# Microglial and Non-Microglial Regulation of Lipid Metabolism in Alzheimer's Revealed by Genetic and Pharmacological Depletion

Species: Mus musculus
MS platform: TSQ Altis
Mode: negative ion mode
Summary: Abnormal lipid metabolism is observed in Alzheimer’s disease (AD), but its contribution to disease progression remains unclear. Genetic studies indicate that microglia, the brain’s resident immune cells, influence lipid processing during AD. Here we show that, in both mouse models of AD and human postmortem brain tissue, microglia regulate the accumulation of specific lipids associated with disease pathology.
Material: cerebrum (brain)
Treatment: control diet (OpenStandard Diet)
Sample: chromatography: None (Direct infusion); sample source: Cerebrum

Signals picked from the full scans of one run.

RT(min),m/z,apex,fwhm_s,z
0.33,727.5,1.0e5,14,-
0.33,604.9,9.8e4,23,-
0.33,621.9,9.6e4,16,-
0.33,700.7,9.1e4,15,-
0.33,637.5,8.7e4,5,-
0.33,755.0,8.3e4,12,-
0.33,659.5,8.1e4,15,-
0.33,808.3,7.3e4,13,-
0.33,797.1,7.0e4,9,-
0.33,608.2,6.9e4,10,-
0.33,737.4,6.7e4,7,-
0.33,876.0,6.6e4,6,-
0.33,927.6,5.5e4,6,-
0.33,993.4,5.5e4,10,-
0.33,932.9,4.8e4,16,-
0.33,997.7,4.8e4,12,-
0.33,908.0,4.7e4,7,-
0.35,776.2,1.0e5,8,-
0.35,606.9,9.2e4,26,-
0.35,809.9,8.6e4,7,-
0.35,723.2,8.6e4,14,-
0.35,640.8,8.1e4,13,-
0.35,651.2,7.5e4,11,-
0.35,793.5,7.4e4,22,-
0.35,781.9,7.0e4,7,-
0.35,975.0,5.4e4,17,1
0.35,936.2,5.4e4,3,-
0.36,694.0,8.9e4,12,-
0.36,685.2,8.7e4,8,-
0.36,751.2,7.7e4,5,-
0.36,681.8,7.5e4,6,-
0.36,864.6,7.1e4,10,-
0.36,824.0,7.1e4,11,-
0.36,717.2,7.0e4,14,-
0.36,709.8,6.8e4,10,-
0.36,771.6,6.2e4,22,-
0.36,777.8,5.9e4,15,-
0.36,646.4,5.8e4,10,-
0.36,960.3,5.3e4,12,-
0.36,942.7,5.0e4,6,-
0.37,763.4,8.7e4,20,-
0.37,816.7,8.6e4,27,1
0.37,674.5,7.9e4,16,-
0.37,868.9,7.1e4,5,-
0.37,786.8,7.1e4,9,-
0.37,743.3,6.9e4,18,-
0.37,905.8,6.7e4,4,-
0.37,716.0,6.1e4,15,-
0.37,706.2,6.1e4,15,-
0.37,712.3,5.9e4,10,-
0.37,910.3,5.3e4,23,-
0.37,954.9,5.0e4,9,-
0.37,847.9,4.9e4,17,-
0.39,684.4,1.1e5,9,-
0.39,623.9,7.1e4,10,-
0.39,731.7,6.8e4,6,-
0.39,983.4,6.2e4,17,-
0.39,917.3,6.2e4,9,-
0.39,962.0,4.9e4,9,-
0.39,995.0,4.7e4,10,-
0.40,655.0,8.3e4,14,-
0.40,891.7,7.8e4,19,-
0.40,882.8,7.0e4,18,-
0.40,663.5,7.0e4,9,-
0.40,702.6,6.4e4,22,-
0.40,621.1,6.4e4,7,-
0.40,680.0,6.3e4,11,-
0.40,989.1,6.2e4,7,-
0.40,955.5,5.4e4,13,-
0.40,915.2,4.7e4,8,-
0.40,992.5,4.7e4,10,-
0.40,930.5,4.3e4,5,-
0.41,887.2,8.0e4,7,-
0.41,701.3,7.8e4,11,1
0.41,703.5,7.7e4,16,-
0.41,714.6,7.0e4,10,-
0.41,993.1,6.9e4,3,-
0.41,866.2,6.8e4,9,-
0.41,991.1,6.3e4,9,-
0.41,838.0,6.1e4,8,-
0.41,913.7,4.5e4,17,-
0.41,945.5,4.4e4,14,-
0.43,726.7,1.1e5,23,-
0.43,860.8,8.1e4,19,-
0.43,907.5,7.6e4,8,-
0.43,811.3,7.1e4,9,-
0.43,880.8,6.7e4,5,-
0.43,648.5,6.5e4,16,-
0.43,688.1,6.0e4,16,-
0.43,904.3,5.8e4,12,-
0.43,634.2,5.6e4,6,-
0.43,845.8,5.6e4,10,-
0.43,977.5,5.5e4,11,-
0.43,877.5,5.2e4,11,-
0.43,927.5,4.9e4,9,-
0.43,869.5,4.9e4,14,-
0.43,980.4,4.8e4,14,-
0.43,900.5,4.6e4,6,-
0.43,958.5,4.1e4,10,-
0.43,697.6,4.1e4,6,-
0.43,979.2,3.9e4,10,-
0.44,816.4,8.9e4,4,-
0.44,620.1,8.7e4,18,-
0.44,610.9,8.6e4,9,-
0.44,705.3,7.9e4,9,-
0.44,612.6,7.9e4,30,-
0.44,695.8,7.6e4,10,-
0.44,643.3,7.6e4,5,-
0.44,611.6,7.3e4,9,-
0.44,864.1,7.2e4,7,1
0.44,926.8,6.8e4,6,-
0.44,867.9,5.9e4,10,-
0.44,839.3,5.7e4,6,-
0.44,855.4,5.7e4,11,-
0.44,994.5,5.3e4,11,-
0.44,999.5,4.8e4,6,-
0.45,682.9,9.3e4,25,-
0.45,760.1,7.6e4,6,-
0.45,644.3,7.5e4,6,-
0.45,668.9,6.6e4,17,-
0.45,870.9,6.3e4,9,-
0.45,733.5,6.0e4,6,-
0.45,880.1,5.5e4,11,-
0.45,929.2,5.2e4,9,-
0.45,987.0,4.7e4,16,-
0.45,931.2,4.5e4,7,-
0.45,985.4,4.3e4,27,-
0.45,952.6,3.8e4,7,-
0.45,976.9,3.7e4,10,-
0.47,764.9,1.0e5,9,-
0.47,629.3,9.4e4,21,-
0.47,850.7,7.7e4,21,-
0.47,642.0,7.6e4,14,-
0.47,744.7,7.6e4,7,1
0.47,832.7,7.3e4,10,-
0.47,683.3,7.1e4,10,-
0.47,763.8,6.0e4,6,-
0.47,967.3,5.4e4,18,-
0.47,942.8,5.4e4,13,-
0.47,866.9,5.0e4,12,-
0.47,911.1,4.6e4,19,-
0.47,988.7,3.7e4,6,-
0.48,775.7,1.1e5,10,-
0.48,602.0,1.0e5,14,-
0.48,682.2,7.6e4,17,-
0.48,729.8,7.3e4,12,-
0.48,785.4,7.2e4,21,-
0.48,740.0,7.1e4,20,-
0.48,638.7,6.8e4,12,-
0.48,909.3,6.6e4,14,-
0.48,870.0,6.6e4,10,-
0.48,893.4,6.3e4,12,-
0.48,859.5,6.1e4,11,-
0.48,959.8,5.1e4,8,-
0.48,905.0,5.1e4,8,-
0.48,890.2,5.0e4,8,-
0.48,874.0,5.0e4,6,-
0.48,940.0,4.4e4,5,-
0.49,615.9,9.1e4,18,-
0.49,813.0,7.9e4,10,-
0.49,906.3,7.3e4,8,-
0.49,954.7,6.6e4,6,-
0.49,736.6,6.0e4,12,-
0.49,921.7,5.7e4,7,-
0.49,937.1,4.4e4,14,-
0.49,899.0,4.4e4,10,-
0.49,982.7,4.3e4,9,-
0.51,742.2,9.1e4,26,-
0.51,941.7,8.8e4,18,-
0.51,642.9,8.4e4,28,-
0.51,658.9,7.9e4,14,-
0.51,672.5,6.9e4,4,-
0.51,664.5,6.8e4,15,-
0.51,852.6,6.2e4,10,1
0.51,820.2,6.0e4,5,-
0.51,787.5,6.0e4,8,-
0.51,953.6,5.7e4,6,-
0.51,697.1,5.6e4,5,-
0.51,793.3,5.5e4,7,-
0.51,900.1,5.3e4,11,-
0.51,987.7,3.3e4,5,-
0.52,779.1,8.7e4,6,-
0.52,822.8,8.3e4,10,-
0.52,808.7,7.5e4,17,-
0.52,634.6,6.7e4,6,-
0.52,915.7,6.6e4,6,-
0.52,929.7,6.2e4,10,-
0.52,717.7,4.8e4,9,-
0.53,619.0,1.3e5,17,-
0.53,760.4,8.3e4,14,-
0.53,724.1,8.2e4,13,-
0.53,721.5,7.8e4,14,-
0.53,713.2,6.6e4,7,-
0.53,914.5,6.4e4,6,-
0.53,635.4,5.5e4,7,-
0.53,642.5,5.3e4,6,-
0.53,901.9,4.0e4,13,-
0.55,749.5,1.1e5,6,-
0.55,753.0,1.0e5,6,-
0.55,708.9,9.5e4,10,-
